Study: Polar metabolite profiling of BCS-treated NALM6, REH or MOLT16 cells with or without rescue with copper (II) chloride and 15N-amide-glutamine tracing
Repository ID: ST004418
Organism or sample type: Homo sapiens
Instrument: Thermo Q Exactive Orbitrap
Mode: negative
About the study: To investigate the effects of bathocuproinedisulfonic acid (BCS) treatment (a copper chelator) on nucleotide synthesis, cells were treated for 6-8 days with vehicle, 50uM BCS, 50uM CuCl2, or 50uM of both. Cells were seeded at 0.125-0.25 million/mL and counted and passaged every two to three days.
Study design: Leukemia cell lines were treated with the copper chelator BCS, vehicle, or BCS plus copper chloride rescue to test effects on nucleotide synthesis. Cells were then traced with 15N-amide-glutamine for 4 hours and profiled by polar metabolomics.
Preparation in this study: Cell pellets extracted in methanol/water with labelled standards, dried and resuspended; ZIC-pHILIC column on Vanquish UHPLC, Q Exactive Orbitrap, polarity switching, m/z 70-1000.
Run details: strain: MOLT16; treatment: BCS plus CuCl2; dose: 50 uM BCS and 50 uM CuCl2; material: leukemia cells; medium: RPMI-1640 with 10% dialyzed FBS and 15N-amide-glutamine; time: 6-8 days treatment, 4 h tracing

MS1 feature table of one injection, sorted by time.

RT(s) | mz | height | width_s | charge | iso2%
590 | 137.042 | 1.4e6 | 10 | - | -
590 | 155.994 | 1.2e6 | 15 | 1 | -
590 | 124.000 | 1.1e6 | 16 | - | -
590 | 507.063 | 5.0e5 | 11 | - | -
590 | 339.960 | 4.4e5 | 8 | - | -
590 | 327.048 | 4.3e5 | 11 | 1 | -
590 | 294.083 | 3.8e5 | 12 | - | -
590 | 91.022 | 3.0e5 | 9 | - | -
590 | 261.063 | 2.9e5 | 15 | - | -
590 | 335.063 | 2.8e5 | 12 | 1 | -
590 | 330.045 | 2.2e5 | 11 | - | -
590 | 197.058 | 1.8e5 | 4 | - | -
590 | 503.095 | 1.7e5 | 12 | - | -
590 | 185.970 | 1.7e5 | 12 | - | -
590 | 338.074 | 1.6e5 | 24 | - | -
592 | 473.082 | 1.0e6 | 7 | 1 | -
592 | 244.035 | 3.6e5 | 8 | 2 | -
592 | 157.125 | 3.3e5 | 26 | - | -
592 | 156.014 | 2.8e5 | 28 | - | -
592 | 686.122 | 2.4e5 | 11 | 1 | -
592 | 115.078 | 1.8e5 | 22 | - | -
592 | 203.961 | 1.6e5 | 6 | - | -
592 | 198.005 | 1.6e5 | 19 | - | -
592 | 197.978 | 1.5e5 | 6 | - | -
593 | 508.054 | 2.1e5 | 10 | 1 | -
593 | 138.003 | 2.1e5 | 6 | - | -
593 | 717.066 | 2.0e5 | 6 | - | -
593 | 150.045 | 1.7e5 | 10 | - | -
593 | 273.073 | 1.7e5 | 7 | - | -
593 | 108.005 | 1.5e5 | 7 | - | -
595 | 155.001 | 1.4e6 | 16 | - | -
595 | 199.983 | 1.1e6 | 32 | - | -
595 | 236.038 | 9.6e5 | 8 | 2 | -
595 | 489.076 | 8.5e5 | 8 | 1 | -
596 | 89.025 | 2.2e6 | 6 | - | -
596 | 307.065 | 1.5e6 | 10 | - | -
596 | 320.063 | 1.5e6 | 14 | 1 | -
596 | 431.077 | 1.2e6 | 9 | - | -
596 | 291.084 | 9.7e5 | 6 | 1 | -
596 | 251.024 | 8.4e5 | 4 | - | -
596 | 174.964 | 6.2e5 | 7 | - | -
596 | 525.038 | 4.6e5 | 9 | - | -
596 | 347.041 | 4.6e5 | 15 | - | -
596 | 244.060 | 3.8e5 | 4 | - | -
596 | 259.058 | 3.5e5 | 7 | - | -
596 | 263.041 | 2.6e5 | 3 | - | -
596 | 675.070 | 2.5e5 | 5 | - | -
596 | 247.094 | 2.4e5 | 7 | - | -
596 | 129.057 | 1.9e5 | 15 | - | -
596 | 306.077 | 1.9e5 | 8 | - | -
596 | 137.026 | 1.6e5 | 29 | - | -
596 | 124.042 | 1.5e5 | 18 | - | -
596 | 232.925 | 1.5e5 | 4 | - | -
600 | 106.042 | 1.4e6 | 6 | - | -
600 | 174.018 | 1.3e6 | 4 | - | -
600 | 83.025 | 9.7e5 | 6 | - | -
600 | 109.042 | 7.5e5 | 9 | - | -
600 | 95.025 | 3.1e5 | 4 | - | -
600 | 85.005 | 3.0e5 | 7 | - | -
600 | 91.030 | 2.7e5 | 6 | - | -
600 | 96.009 | 2.2e5 | 9 | - | -
600 | 136.053 | 1.9e5 | 6 | - | -
600 | 113.037 | 1.7e5 | 7 | - | -
603 | 146.047 | 2.2e6 | 4 | - | -
603 | 393.049 | 1.1e6 | 6 | - | -
603 | 475.067 | 1.1e6 | 5 | 1 | -
603 | 275.042 | 8.8e5 | 4 | - | -
603 | 426.023 | 8.5e5 | 9 | - | -
603 | 154.016 | 7.7e5 | 9 | - | -
603 | 88.004 | 6.5e5 | 6 | - | -
603 | 405.030 | 6.2e5 | 5 | - | -
603 | 175.034 | 5.9e5 | 6 | - | -
603 | 175.019 | 5.5e5 | 6 | - | -
603 | 319.031 | 5.0e5 | 4 | 1 | -
603 | 136.042 | 4.7e5 | 15 | - | -
603 | 213.003 | 3.9e5 | 6 | - | -
603 | 72.993 | 3.8e5 | 6 | - | -
603 | 392.053 | 3.4e5 | 4 | - | -
603 | 382.081 | 3.2e5 | 9 | 1 | -
603 | 189.053 | 3.1e5 | 7 | - | -
603 | 364.070 | 3.1e5 | 4 | - | -
603 | 130.016 | 3.0e5 | 12 | - | -
603 | 153.032 | 2.8e5 | 32 | - | -
603 | 168.985 | 2.8e5 | 6 | - | -
603 | 267.073 | 2.6e5 | 3 | - | -
603 | 263.041 | 2.4e5 | 4 | - | -
603 | 365.084 | 2.3e5 | 4 | - | -
603 | 91.022 | 2.3e5 | 6 | - | -
603 | 289.021 | 2.3e5 | 6 | - | -
603 | 217.036 | 2.2e5 | 6 | - | -
603 | 265.057 | 2.2e5 | 4 | - | -
603 | 152.037 | 2.2e5 | 31 | - | -
603 | 432.081 | 2.2e5 | 4 | - | -
603 | 249.062 | 2.1e5 | 4 | - | -
603 | 259.023 | 2.0e5 | 3 | - | -
603 | 206.032 | 2.0e5 | 4 | - | -
603 | 113.001 | 1.8e5 | 7 | - | -
603 | 413.067 | 1.8e5 | 9 | 1 | -
603 | 233.156 | 1.8e5 | 4 | - | -
603 | 229.036 | 1.5e5 | 4 | - | -
